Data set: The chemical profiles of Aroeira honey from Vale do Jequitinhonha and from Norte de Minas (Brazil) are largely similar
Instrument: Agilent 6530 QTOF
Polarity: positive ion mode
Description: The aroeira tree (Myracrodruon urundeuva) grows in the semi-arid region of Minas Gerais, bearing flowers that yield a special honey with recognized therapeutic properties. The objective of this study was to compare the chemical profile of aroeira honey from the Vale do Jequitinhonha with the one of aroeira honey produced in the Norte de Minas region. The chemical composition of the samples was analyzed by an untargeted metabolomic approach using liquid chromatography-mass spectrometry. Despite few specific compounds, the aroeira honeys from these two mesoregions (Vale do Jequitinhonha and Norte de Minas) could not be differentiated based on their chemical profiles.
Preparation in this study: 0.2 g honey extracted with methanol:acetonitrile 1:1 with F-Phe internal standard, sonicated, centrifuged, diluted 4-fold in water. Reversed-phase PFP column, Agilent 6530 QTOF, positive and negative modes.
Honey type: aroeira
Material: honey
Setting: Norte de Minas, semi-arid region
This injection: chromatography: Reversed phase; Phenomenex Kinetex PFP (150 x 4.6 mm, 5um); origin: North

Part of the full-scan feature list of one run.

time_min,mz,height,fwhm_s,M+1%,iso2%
3.85,122.967,1.7e3,8,-,-
3.85,255.270,1.5e3,5,-,-
3.85,135.117,1.1e3,6,-,-
3.85,392.284,1.1e3,5,-,-
3.86,297.241,3.7e3,5,-,-
3.86,315.157,2.9e3,5,-,-
3.86,579.292,2.4e3,2,-,-
3.86,329.085,2.3e3,24,-,-
3.86,152.070,1.3e3,8,-,-
3.86,227.238,1.1e3,4,-,-
3.86,329.172,3.0e3,7,20,-
3.86,161.060,2.7e3,9,-,-
3.86,109.101,1.3e3,8,-,-
3.86,325.271,1.2e3,18,-,-
3.87,113.060,1.8e3,4,-,-
3.87,179.072,1.5e3,8,-,-
3.87,104.009,1.2e3,16,-,-
3.87,124.042,1.2e3,6,-,-
3.87,271.262,1.1e3,6,-,-
3.88,167.033,1.7e3,52,-,-
3.88,273.185,1.4e3,6,-,-
3.88,226.074,1.2e3,10,-,-
3.88,107.086,1.1e3,3,-,-
3.88,133.064,1.1e3,16,-,-
3.90,943.989,1.6e3,7,-,-
3.90,254.995,1.3e3,17,-,-
3.91,113.035,3.6e3,8,-,-
3.92,130.051,3.0e3,8,-,-
3.94,129.055,1.3e3,9,-,-
3.96,158.996,1.5e3,16,-,-
3.96,419.315,1.2e3,55,-,-
3.96,273.188,1.1e3,2,-,-
3.97,138.054,1.1e3,6,-,-
3.97,137.046,3.9e3,8,-,-
3.97,340.132,1.1e3,17,-,-
3.98,109.944,1.9e3,2,-,-
3.98,102.129,1.7e3,3,-,-
4.01,149.061,2.1e3,12,-,-
4.01,174.993,1.2e3,15,-,-
4.01,114.950,1.2e3,12,-,-
